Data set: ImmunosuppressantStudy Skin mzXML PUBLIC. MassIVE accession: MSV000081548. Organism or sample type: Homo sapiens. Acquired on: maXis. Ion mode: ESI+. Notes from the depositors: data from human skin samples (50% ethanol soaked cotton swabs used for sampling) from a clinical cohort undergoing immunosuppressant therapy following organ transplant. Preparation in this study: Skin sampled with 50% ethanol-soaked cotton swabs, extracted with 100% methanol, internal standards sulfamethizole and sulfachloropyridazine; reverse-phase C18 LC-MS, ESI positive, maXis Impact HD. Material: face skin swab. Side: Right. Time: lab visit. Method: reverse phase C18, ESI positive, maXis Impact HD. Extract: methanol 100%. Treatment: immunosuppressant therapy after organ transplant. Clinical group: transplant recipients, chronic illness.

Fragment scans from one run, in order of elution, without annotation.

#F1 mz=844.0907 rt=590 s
115.113 5
116.117 3
117.093 4
147.118 2
159.142 3
173.155 10
174.156 3
185.134 2
231.195 8
233.175 3
255.231 6
256.240 3
283.261 4
311.219 4
357.338 2
370.270 2
371.239 5
387.267 4
427.302 5
429.283 5
445.320 3
485.342 3
488.317 2
543.386 3
601.432 7
661.505 4
840.625 3
840.905 3
841.601 9
842.251 4
844.092 100

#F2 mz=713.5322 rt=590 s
87.044 3
153.088 4
177.111 3
237.104 4
251.195 3
262.154 4
281.250 9
282.256 5
299.178 3
301.112 3
304.185 4
309.286 5
310.288 5
341.084 4
345.227 3
375.216 4
376.258 3
401.230 100
402.234 27
403.240 8
409.208 3
421.256 4
427.248 5
459.248 4
525.947 4
543.505 4
587.467 10
588.469 8
643.525 4
644.549 3
680.478 4
709.795 3
710.571 5
711.380 3
711.570 8
713.534 46

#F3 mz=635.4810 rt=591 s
95.085 11
106.071 12
135.083 12
135.131 10
167.100 10
172.140 10
181.086 11
193.191 11
226.118 12
249.107 12
255.233 100
256.235 16
265.006 11
269.244 28
276.159 11
282.252 18
283.157 11
283.265 78
284.264 25
295.132 11
311.302 18
342.804 14
345.290 10
347.223 16
348.226 16
377.211 24
377.267 11
421.242 18
487.334 10
507.254 11
515.274 12
632.843 13
633.279 13
633.486 14
633.541 10
633.775 12

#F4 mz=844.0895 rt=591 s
115.112 12
116.118 4
117.090 4
173.154 18
174.157 4
185.133 5
214.154 3
231.195 7
243.175 3
255.233 9
283.172 3
283.267 3
289.236 3
307.253 5
309.283 3
311.221 3
347.280 6
369.259 4
371.237 3
372.240 3
388.244 3
429.286 3
485.339 3
487.323 5
543.390 3
561.406 3
601.438 3
675.475 3
776.572 3
841.612 9
844.092 100

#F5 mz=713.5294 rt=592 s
107.086 8
123.121 8
127.081 7
137.130 7
139.074 9
153.064 11
219.209 7
231.004 9
281.247 14
309.277 23
311.296 9
312.295 15
317.184 13
323.250 8
327.199 8
373.708 8
375.218 14
387.210 10
401.229 100
402.235 31
403.241 23
405.265 8
413.274 10
427.243 14
429.270 8
431.283 10
455.277 13
455.344 9
577.444 7
587.462 11
588.471 16
710.573 9
711.458 9
711.547 10
711.812 9
713.528 62

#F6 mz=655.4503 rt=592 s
83.086 7
95.088 7
125.097 7
127.114 9
146.106 8
147.121 8
161.128 7
193.122 9
195.102 14
196.100 9
255.230 9
283.264 8
295.129 7
297.285 7
309.279 12
310.286 8
311.258 7
311.292 10
315.152 9
317.174 100
318.178 12
319.182 8
343.191 13
343.220 12
345.202 10
345.240 11
371.218 8
372.270 8
399.290 9
587.462 53
588.467 19
644.174 7
652.480 9
653.349 8
653.473 13
653.532 92

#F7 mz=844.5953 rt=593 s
101.104 4
115.113 8
117.091 4
173.153 9
174.157 8
231.196 8
232.204 4
255.152 6
255.232 4
270.253 5
281.245 4
283.263 5
309.275 8
311.219 3
369.265 4
371.244 9
427.304 4
429.261 3
445.309 6
447.294 4
485.357 4
487.329 4
543.391 3
602.446 4
619.449 4
659.457 6
841.244 3
841.357 3
841.448 3
841.611 10
841.849 4
842.265 4
842.583 5
843.059 5
844.592 100

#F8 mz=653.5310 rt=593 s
109.074 7
114.089 8
123.123 8
126.099 8
127.074 8
139.072 8
167.110 10
195.100 12
217.136 8
277.183 10
281.249 8
283.261 8
309.059 9
309.283 8
311.299 11
313.145 8
313.909 10
315.158 11
317.173 53
344.227 8
345.191 9
345.236 8
347.127 9
371.253 17
443.985 8
453.896 9
584.011 8
587.461 17
628.426 8
650.465 11
650.969 11
651.203 9
651.469 22
651.545 12
651.959 11
653.531 100

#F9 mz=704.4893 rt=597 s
87.045 52
117.091 38
149.132 32
158.965 52
183.094 34
185.893 35
203.125 32
226.950 90
233.175 38
238.984 33
253.934 35
331.204 36
342.229 43
362.240 43
385.879 40
417.235 32
436.933 40
516.848 38
545.361 34
560.319 43
577.445 43
597.418 37
603.428 33
672.496 49
686.126 36
690.101 34
690.462 64
690.975 33
701.514 71
702.018 58
702.522 100

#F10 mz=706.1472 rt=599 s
90.976 16
147.114 6
158.964 30
195.975 7
204.131 7
216.915 4
226.921 4
226.952 100
227.000 6
227.951 7
284.273 8
296.862 9
303.050 6
314.312 7
362.922 11
366.998 7
371.241 7
392.230 6
420.880 6
429.874 7
430.913 8
487.351 6
501.873 6
518.724 6
541.358 9
578.869 7
636.766 7
643.027 6
686.459 7
690.331 7
